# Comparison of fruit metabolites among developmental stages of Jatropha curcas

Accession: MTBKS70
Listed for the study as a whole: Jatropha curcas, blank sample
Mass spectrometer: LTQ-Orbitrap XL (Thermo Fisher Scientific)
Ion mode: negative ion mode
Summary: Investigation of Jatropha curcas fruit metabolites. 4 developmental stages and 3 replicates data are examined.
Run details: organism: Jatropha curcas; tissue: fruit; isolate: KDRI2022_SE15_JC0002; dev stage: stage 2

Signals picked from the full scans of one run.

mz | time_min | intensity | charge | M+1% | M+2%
489.102 | 22.64 | 1.7e5 | - | - | -
603.097 | 22.70 | 8.9e5 | 1 | 31 | -
507.058 | 22.70 | 2.9e5 | 2 | 47 | -
395.191 | 22.70 | 2.4e5 | - | - | -
487.087 | 22.70 | 1.4e5 | - | - | -
639.073 | 22.70 | 1.1e5 | - | - | -
477.102 | 22.73 | 8.3e5 | 1 | 17 | -
979.066 | 22.73 | 4.9e5 | 1 | 53 | -
489.030 | 22.73 | 3.1e5 | 2 | 48 | -
1101.568 | 22.73 | 1.7e5 | - | - | -
441.081 | 22.76 | 7.2e5 | 1 | 28 | -
483.048 | 22.76 | 1.5e5 | 2 | 52 | -
243.160 | 22.76 | 1.2e5 | - | - | -
479.248 | 22.76 | 1.0e5 | - | - | -
599.102 | 22.79 | 2.7e5 | 1 | 29 | -
491.081 | 22.79 | 2.4e5 | - | - | -
498.053 | 22.79 | 1.7e5 | 2 | 50 | -
299.048 | 22.79 | 1.6e5 | - | - | -
173.082 | 22.79 | 1.0e5 | - | - | -
1365.597 | 22.82 | 5.6e5 | 1 | 77 | 29
740.108 | 22.82 | 5.1e5 | 1 | 27 | 11
705.297 | 22.82 | 3.8e5 | 2 | 50 | -
682.294 | 22.82 | 1.8e5 | 2 | 67 | -
583.108 | 22.85 | 4.3e5 | 1 | 34 | -
629.113 | 22.85 | 2.0e5 | 1 | 21 | -
728.138 | 22.85 | 1.6e5 | 1 | 49 | -
347.004 | 22.85 | 1.3e5 | - | - | -
303.014 | 22.85 | 1.3e5 | - | - | -
598.998 | 22.85 | 9.8e4 | - | - | -
877.329 | 22.88 | 1.3e5 | - | - | -
571.144 | 22.88 | 1.1e5 | - | - | -
552.045 | 22.91 | 5.8e5 | 2 | 59 | -
1091.119 | 22.91 | 3.1e5 | 1 | 48 | 20
701.134 | 22.91 | 1.0e5 | - | - | -
670.205 | 22.94 | 2.6e5 | 1 | 33 | -
643.201 | 22.94 | 2.1e5 | - | - | -
501.160 | 22.94 | 1.5e5 | - | - | -
147.045 | 22.97 | 6.2e5 | 1 | 8 | -
435.128 | 23.00 | 9.0e5 | 1 | 23 | -
489.102 | 23.00 | 3.4e5 | 1 | 28 | -
